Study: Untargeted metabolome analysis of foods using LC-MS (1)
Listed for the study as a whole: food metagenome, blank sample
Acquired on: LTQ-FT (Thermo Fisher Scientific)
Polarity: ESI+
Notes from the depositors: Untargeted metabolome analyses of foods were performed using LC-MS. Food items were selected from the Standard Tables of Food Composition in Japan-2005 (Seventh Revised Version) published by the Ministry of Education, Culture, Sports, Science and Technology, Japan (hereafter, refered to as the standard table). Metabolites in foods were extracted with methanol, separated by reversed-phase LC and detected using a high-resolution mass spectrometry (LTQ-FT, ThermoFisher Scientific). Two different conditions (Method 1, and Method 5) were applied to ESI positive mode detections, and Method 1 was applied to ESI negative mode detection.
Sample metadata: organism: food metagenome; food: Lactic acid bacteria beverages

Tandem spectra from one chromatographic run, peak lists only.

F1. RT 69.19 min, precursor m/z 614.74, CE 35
596.7112:999 584.6467:540 551.1335:79 524.0175:262 521.1054:95 476.9924:287 458.6550:329 440.4294:193 434.0634:187 414.4251:169 403.1380:345 371.9661:100 332.2266:95

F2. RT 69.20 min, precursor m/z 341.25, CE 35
323.2472:999 313.3387:18 305.0974:16 287.0224:16 271.2390:25 263.0696:37 255.0268:12 225.0345:14 205.0116:19 202.9680:21 189.0944:20 180.9687:16 173.0484:20 164.9708:52 146.8385:10 137.1417:21 120.9254:14

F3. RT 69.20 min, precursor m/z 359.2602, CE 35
341.2813:999 330.0400:120 323.1340:157 321.1115:42 241.1848:104 159.9323:47 121.0401:52

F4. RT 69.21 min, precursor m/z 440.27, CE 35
422.8426:434 421.8901:722 405.0047:999 404.3195:377 394.8489:411 388.4460:197 387.1187:80 386.2717:523 368.1084:261 365.6927:80 317.3860:104 302.1633:109 277.2646:240 235.1705:95 222.7515:73 212.9774:240 210.9224:148 200.9963:137 199.0912:410

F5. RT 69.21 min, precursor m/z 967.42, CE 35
945.2805:190 938.1385:517 906.0873:253 889.4741:484 878.6283:999 877.5381:605 693.3099:235 625.4100:308 518.1052:860 333.2043:587

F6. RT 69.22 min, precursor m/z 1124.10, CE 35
965.3473:999

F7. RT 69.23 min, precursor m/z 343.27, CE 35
326.1226:17 325.2685:999 311.2466:20 308.1494:11 269.2492:28 265.1435:11 237.2987:20 225.1348:17

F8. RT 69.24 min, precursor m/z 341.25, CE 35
323.2363:999 313.3425:29 305.3538:20 297.1299:11 283.3133:17 253.2161:13 247.1874:20 245.0568:14 217.2207:14 205.2223:20 191.0859:11 187.0099:11 177.0255:11 168.8991:23 137.0499:12 132.8791:13

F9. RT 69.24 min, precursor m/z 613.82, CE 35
595.4174:324 592.3732:999 578.1454:569 574.7098:373 559.7922:245 555.7781:140 554.0859:356 547.3047:184 539.3665:400 535.9777:88 521.1184:545 490.8710:267 484.3943:362 481.8307:379 471.0280:174 465.8489:80 455.0535:161 446.9365:97 433.2755:153 387.3679:130 381.6809:71 323.2285:173 293.0636:353 223.0342:186

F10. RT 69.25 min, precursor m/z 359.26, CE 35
350.1508:31 341.3274:999 327.8442:34 323.3195:199 309.8929:79 308.8373:80 305.3730:29 296.1044:36 278.2259:16 269.2445:26 265.2134:55 253.1771:16 247.2527:58 227.2860:36 212.1413:81 203.0641:26 201.0137:32 195.1638:20 186.9485:21 158.8353:13 153.1387:34

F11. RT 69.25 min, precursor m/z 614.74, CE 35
597.6047:260 596.0283:675 579.5189:999 578.8508:628 570.4426:381 569.2070:807 557.5230:155 554.6974:185 541.7361:363 540.8364:291 514.8196:198 508.2929:448 495.0552:849 467.3138:398 458.4686:320 457.1349:291 450.9872:211 449.2946:486 443.7098:418 369.1445:245 337.1748:170 332.1118:215 298.0938:286

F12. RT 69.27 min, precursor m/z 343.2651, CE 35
333.9862:10 325.3126:999 309.3530:11 307.3357:49 296.9959:25 243.2437:11 227.2139:17 185.7977:15 123.0645:19 111.0138:16

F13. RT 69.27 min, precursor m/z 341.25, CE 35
323.3331:999 313.2824:24 299.3486:38 295.3450:17 284.3448:12 269.2343:19 255.1768:21 253.0698:12 247.1169:69 245.0402:20 238.9134:12 231.0407:39 229.2385:12 219.1424:12 211.0424:16 188.8942:17 183.1332:23 174.7930:12 172.7923:13 170.8897:14 163.0222:11 157.0334:23 149.0122:27 135.0396:26 130.9772:15 120.9535:11

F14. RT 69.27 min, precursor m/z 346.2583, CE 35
329.1716:283 328.1996:999 318.0060:83 315.2497:64 310.8529:272 310.1245:179 297.0057:190 293.2612:273 292.1794:75 283.1682:140 270.0913:62 268.8031:69 265.8154:63 262.0115:125 260.1941:66 255.2009:188 253.1126:123 251.2711:65 240.9669:88 239.0957:106 227.1134:63 221.1826:214 211.0019:49 200.9840:63 183.0117:47 179.8246:55 170.9352:60 161.1249:127

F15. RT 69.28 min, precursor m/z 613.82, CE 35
601.1616:999 596.2942:459 595.5219:718 582.5870:276 578.1820:138 572.7982:134 570.5855:302 556.3812:498 548.6317:152 542.2282:76 539.4614:220 534.7726:82 530.3796:88 525.7900:70 523.1999:295 503.2178:258 497.2573:246 467.2443:86 440.2583:113 403.0193:215 401.8488:386 332.3922:145 302.2791:91 297.2686:70 285.0703:148 205.0608:239 202.1270:82 187.2192:94

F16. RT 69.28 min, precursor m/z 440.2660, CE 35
423.1413:238 422.1386:999 416.3783:50 412.2683:22 405.1049:86 397.7614:107 396.0284:31 395.2756:21 393.4148:29 387.2144:91 380.3542:76 366.4382:64 351.2564:22 343.6998:23 332.2377:15 317.2646:38 314.2179:200 310.7062:192 295.3622:131 291.1218:19 277.2584:20 237.2187:78 235.0513:40 214.9860:51 197.0942:47 191.0766:21

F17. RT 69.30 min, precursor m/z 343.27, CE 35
325.3450:999 307.1466:35 294.3360:11 269.2924:13 247.1662:15 199.1370:11 131.0710:12

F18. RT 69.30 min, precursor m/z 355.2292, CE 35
346.1658:67 337.2640:999 334.3854:46 319.2341:43 313.9435:140 312.7859:22 311.1385:16 309.2443:72 300.8886:13 296.8765:44 285.0099:30 277.2550:36 273.7076:66 266.3357:18 260.8668:15 225.2728:36 211.0801:18 188.9739:31 173.0515:16 135.0543:13

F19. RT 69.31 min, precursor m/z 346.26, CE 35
329.0370:748 328.1243:999 314.9359:160 311.0326:170 310.2854:103 301.9222:44 300.8766:119 299.9579:130 297.2375:199 287.2801:77 286.1357:57 279.3275:150 275.2709:534 271.0404:43 268.7590:39 257.0392:154 251.0399:53 241.1670:155 239.1163:50 219.1765:43 217.1582:40 209.1864:35 199.1209:119 196.9496:86 176.9700:60 162.0612:104 154.9533:96 152.8531:73

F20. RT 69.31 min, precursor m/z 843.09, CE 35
815.4985:999 740.8546:842 608.8956:260 328.4318:317

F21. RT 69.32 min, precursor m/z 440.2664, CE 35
422.8214:481 421.8780:999 405.7971:139 401.4879:144 395.1078:54 394.2788:292 391.3356:371 386.3120:119 382.1458:183 377.4603:139 374.3686:89 365.1735:89 353.2031:129 351.2542:344 350.0063:141 342.1108:159 339.2741:60 294.9789:466 280.9534:106 243.0673:130 226.0501:191 191.1359:70 189.7751:360 183.1389:72 161.1385:191 159.1904:153 139.1377:88 130.9789:127

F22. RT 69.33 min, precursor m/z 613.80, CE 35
606.3694:264 596.1978:542 595.4742:571 590.7695:474 577.4444:151 572.7605:350 567.6375:380 558.9485:190 554.6760:332 539.6303:196 525.2180:179 523.4695:46 499.9385:352 456.4724:63 443.3430:999 439.2425:51 421.1252:202 401.2693:314 395.1993:454 369.0243:250 351.0035:179 345.0640:419 314.2826:168 259.9891:113 215.0656:506

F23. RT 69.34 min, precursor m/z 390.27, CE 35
373.1311:293 372.1419:138 359.1178:312 355.0926:310 341.7881:59 341.1809:999 337.4052:32 331.1422:35 329.2004:50 323.2032:93 313.2451:55 306.2560:109 293.0026:32 289.9988:19 267.2876:25 265.0289:23 238.8783:14 221.0389:40 209.1594:34 181.1104:34 173.1121:19 171.0320:13 168.8574:11 124.9022:31

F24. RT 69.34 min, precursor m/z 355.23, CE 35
337.2224:999 313.9323:220 313.2974:57 309.2899:21 297.2250:18 294.7294:21 283.2502:14 279.2575:18 267.2269:14 261.1850:31 239.0768:20 226.9719:10 225.1161:60 221.1921:13 175.0230:14 159.0535:19 104.9177:10

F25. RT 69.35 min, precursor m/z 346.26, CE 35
329.1043:114 328.3506:999 311.1992:573 305.2633:86 300.3373:423 282.9203:149 266.9320:174 265.1274:312 257.1286:245 253.1671:763 241.0306:348 238.9837:460 209.0426:85 153.1118:85 122.9664:344

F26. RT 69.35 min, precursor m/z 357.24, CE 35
339.2972:999 336.0273:44 333.9739:12 328.9178:17 323.2043:10 322.4008:18 321.3758:97 313.2011:29 308.3015:18 297.1128:23 294.0025:25 259.1364:18 245.2850:26 239.2582:13 235.2833:11 168.9973:13

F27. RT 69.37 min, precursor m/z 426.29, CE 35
409.1888:882 408.1803:999 390.2920:617 382.3125:121 372.9545:244 366.6977:97 349.2617:332 336.3661:300 315.2104:349 295.2324:107 281.2152:599 258.1638:438 251.8777:125 245.1882:83 213.2222:313 199.1744:130 176.9830:546 171.9207:66

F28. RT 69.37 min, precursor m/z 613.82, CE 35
605.5956:999 577.4915:430 536.1004:158 484.3135:250 335.0753:153

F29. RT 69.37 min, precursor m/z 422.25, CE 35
413.7195:58 412.8838:107 405.1022:120 404.4812:197 403.6618:174 390.9697:99 386.7047:197 381.3812:125 373.2084:56 358.1463:73 355.3136:106 337.2845:999 313.2558:51 311.2918:102 306.0552:83 285.3473:95 283.1259:117 279.2324:54 265.2012:195 243.1573:82 241.1042:92 227.1660:68 225.2209:93 205.2017:59 201.0363:222 180.9911:82 169.0254:52 135.0483:63

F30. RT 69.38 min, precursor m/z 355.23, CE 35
337.2050:999 320.9716:13 313.7849:267 311.3588:21 309.2930:10 293.3349:27 277.0881:22 274.0919:23 269.0795:31 265.0862:17 253.3187:13 241.0783:15 238.9468:19 235.2815:20 210.9538:15 191.2142:16 183.0342:13 144.9597:29

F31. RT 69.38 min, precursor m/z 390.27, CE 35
373.2089:133 372.2572:132 358.8172:58 355.1342:197 347.3449:29 346.2639:13 342.9557:19 341.2401:999 338.9596:22 327.2679:12 323.2773:22 318.8064:17 312.9041:18 306.0977:36 282.9529:12 255.0528:17 235.0417:11 228.1968:20 211.1073:10 194.8103:22 153.0871:19 147.0372:13 145.0227:13

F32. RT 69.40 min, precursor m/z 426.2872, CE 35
411.2395:87 409.3235:224 408.6770:78 408.0376:999 405.4848:343 403.2846:140 395.3592:76 390.4724:172 382.0749:221 380.9524:60 372.1966:116 368.3045:304 366.2525:197 365.4165:108 359.2124:189 341.6773:130 338.3627:55 336.3962:71 298.8910:71 292.7884:87 283.1742:42 264.9966:138 258.1106:228 229.8266:38 182.8853:82 174.8518:105 123.1458:107

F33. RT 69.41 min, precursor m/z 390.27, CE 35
380.9465:12 375.3954:11 372.9354:286 371.8896:80 370.2233:15 363.2282:15 359.1592:241 356.2818:11 355.2021:270 349.2581:34 347.4158:35 346.3688:17 344.3999:36 341.3160:999 338.9792:15 337.4183:17 330.7760:13 326.3123:43 301.1283:11 298.7049:24 297.2886:59 286.1874:18 284.8441:12 243.2741:15 236.9441:19 211.0875:11 173.1395:15 121.9599:12

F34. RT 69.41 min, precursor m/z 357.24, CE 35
340.3402:19 339.2887:999 326.1408:16 321.3306:87 315.6841:23 311.1804:26 293.3092:13 256.9520:33 241.1860:10 228.9756:12 177.1644:21 147.1134:15 116.9677:11

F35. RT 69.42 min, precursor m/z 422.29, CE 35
405.2434:496 404.1657:659 392.3559:98 391.1712:540 387.2028:999 386.4261:469 373.9403:72 373.1643:143 369.2362:355 339.3150:114 337.1570:799 319.3002:91 311.2364:593 297.0940:235 289.9776:59 283.1476:324 275.7241:293 269.1446:175 268.2732:70 265.0512:126 261.1858:205 198.8425:201 185.0899:64 183.2166:164 168.9340:95 161.1356:170 141.1558:260 138.9792:58

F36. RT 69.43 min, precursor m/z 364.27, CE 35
355.0932:713 347.0441:908 346.0990:999 328.3979:563 305.2083:824 298.9818:193 287.1849:368 282.9647:846 278.7505:126 277.0675:155 266.1391:216 263.9637:140 263.3005:178 245.3006:386 218.8011:136 206.0707:136 184.9453:421 155.0325:216 140.9139:104 133.0889:226 123.0615:459 110.0035:127

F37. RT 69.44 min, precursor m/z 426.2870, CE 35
411.4272:84 409.1837:727 408.2825:999 397.3604:194 391.2224:570 390.3266:390 386.0163:63 385.3020:193 383.7306:81 379.1963:230 377.4484:285 373.1456:150 367.1793:127 350.9323:114 336.2002:384 319.1476:199 311.2930:587 305.9695:617 278.2165:60 275.9628:44 261.2703:145 214.8884:326 212.9605:75 210.9441:171 175.1431:81 139.0322:144

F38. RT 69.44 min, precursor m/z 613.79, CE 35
605.7349:724 596.3795:384 568.4041:282 554.4499:999 530.4146:711 516.1808:947 409.1243:212 405.4150:247 385.9980:273 313.2524:416

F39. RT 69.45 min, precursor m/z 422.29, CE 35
405.0354:87 404.2604:969 390.7883:121 387.2509:181 373.4007:187 370.6740:93 355.2302:468 350.1028:92 347.7897:83 337.9753:97 337.2531:999 319.9496:148 311.2910:394 283.2827:86 281.3311:195 268.8985:243 265.1347:90 261.3163:200 257.2408:157 237.1003:270 234.2873:95 223.1593:101 217.2132:181 207.2367:129 201.0550:106 197.1652:89 189.1646:93 171.1236:87

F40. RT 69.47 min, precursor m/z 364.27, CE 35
347.1370:999 346.0726:878 334.1100:90 329.3096:229 328.1050:84 323.1741:154 315.1851:58 305.2586:367 297.1630:51 296.3038:86 287.2784:59 284.3509:58 262.9537:43 259.3276:81 236.9568:43 223.1367:36 207.1821:79 203.2359:72 197.0378:55 189.1751:42 185.1138:52 177.1678:40 146.8651:89 141.1819:93 138.9091:291 133.0684:57 109.0385:132 104.9778:46

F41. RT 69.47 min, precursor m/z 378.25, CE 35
369.1118:89 361.1053:677 360.1482:999 343.0264:234 342.2762:90 335.2455:59 329.3374:172 316.0743:64 295.9702:56 290.3106:49 288.8008:136 273.2119:49 255.0931:61 252.9931:49 223.0394:107 214.9583:91 211.2598:60 203.0714:53 195.2421:48 181.1889:79 179.0542:273 169.0338:155 157.0245:78 150.8848:66 144.0006:50 141.0057:68 125.0787:84 123.0233:130

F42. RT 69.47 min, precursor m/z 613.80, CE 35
569.3628:567 567.7644:354 559.5834:185 454.9774:497 401.3359:999 397.2000:148

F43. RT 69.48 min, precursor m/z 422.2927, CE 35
405.2501:240 404.2567:551 390.8353:152 387.1073:116 373.1274:316 368.8048:184 361.0932:122 355.2493:541 351.4082:98 341.2242:86 337.2216:999 329.2484:176 319.3260:256 300.1511:109 297.0160:254 285.1816:222 283.2491:368 279.2416:171 278.3273:87 271.2576:104 265.2200:193 257.0918:264 243.2669:137 173.0791:127 167.0184:139 165.9656:139 153.0376:97 133.0687:100

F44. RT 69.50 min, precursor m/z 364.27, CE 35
349.2540:33 347.1725:466 346.3573:999 333.0924:66 328.3568:286 323.1648:187 316.3503:78 315.1756:273 305.1922:828 304.2386:120 300.9926:146 293.1084:87 286.1171:135 283.3297:47 267.3185:39 259.1095:65 232.8557:36 228.8079:50 221.1951:68 213.1935:76 203.2297:51 191.2252:32 185.1886:305 161.0916:32 149.1826:47 146.9529:33 123.0656:93 118.9444:34

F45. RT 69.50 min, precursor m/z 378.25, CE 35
361.1970:401 360.0497:990 351.1863:88 343.7185:123 342.8411:999 336.2502:213 328.9441:313 327.1122:141 323.9449:131 322.3131:168 292.3569:353 288.9012:413 277.1975:160 273.0225:165 271.2076:323 255.0046:221 244.1454:352 224.7912:236 211.2207:160 196.9106:146 169.8790:144 163.1420:180 147.0427:217 145.0800:65 140.9857:185 139.0251:64 127.0806:88 121.1187:72

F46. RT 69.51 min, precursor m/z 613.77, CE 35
596.2944:334 595.5587:999 577.3500:789 559.3423:297 553.4524:213 546.9366:175 541.3128:447 516.2288:119 464.0337:218 380.0262:160 337.2864:252 222.1652:414

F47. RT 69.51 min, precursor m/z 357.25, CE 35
339.2797:999 330.2799:25 329.1827:25 326.3615:19 321.2602:181 316.0310:35 315.1587:92 299.1125:27 297.2263:25 296.0016:14 283.0766:35 263.1887:23 244.9614:14 229.1500:28 178.8633:16 156.1572:16

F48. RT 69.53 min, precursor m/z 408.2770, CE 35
399.4104:617 391.1570:375 390.3484:999 386.0683:61 377.2726:331 372.8200:113 367.0810:60 363.8284:120 362.8155:378 355.1899:222 351.1561:72 341.2881:130 337.3242:255 314.2630:74 288.0765:86 285.1586:40 270.8261:47 249.0730:125 247.0785:117 246.2154:77 207.2357:204 189.1953:126 177.1852:114

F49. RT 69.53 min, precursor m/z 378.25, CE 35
369.1884:839 360.9086:707 359.8509:202 343.0959:999 341.9172:174 340.8439:303 336.6573:51 332.0395:190 329.1904:164 311.6971:55 300.8539:85 288.9203:102 267.0552:246 234.9797:323 216.1646:194 206.9238:82 203.1504:133 198.9791:157 175.0075:145 172.9287:75 162.9919:155 153.0236:102 144.8758:370 135.0809:95 126.9226:145

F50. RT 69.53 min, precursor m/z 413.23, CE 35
395.3670:999 394.6957:113 385.0387:37 382.0825:109 377.3147:251 368.1548:37 367.1180:49 340.1223:25 339.0784:125 319.0158:47 313.2102:111 311.2035:25 299.2177:75 297.1157:31 283.2182:52 270.9103:50 265.1602:47 241.0840:86 237.0782:31 233.2493:30 229.1566:33 227.2275:68 213.1329:29 211.1445:32 188.9675:29 185.0888:35 175.1780:32 171.1330:61

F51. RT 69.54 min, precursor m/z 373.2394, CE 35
363.7863:52 356.2606:36 355.2751:999 354.3666:35 339.3769:35 337.3075:155 331.6574:32 327.7247:115 324.2889:31 313.1433:51 309.1837:66 304.1487:37 285.1471:24 283.1598:144 281.3186:186 279.2224:51 273.1475:31 271.2834:29 261.1006:56 250.2174:31 245.2185:30 239.1320:42 213.1136:43 211.1614:51 191.1087:23 181.1054:40 172.9653:71 113.0183:40
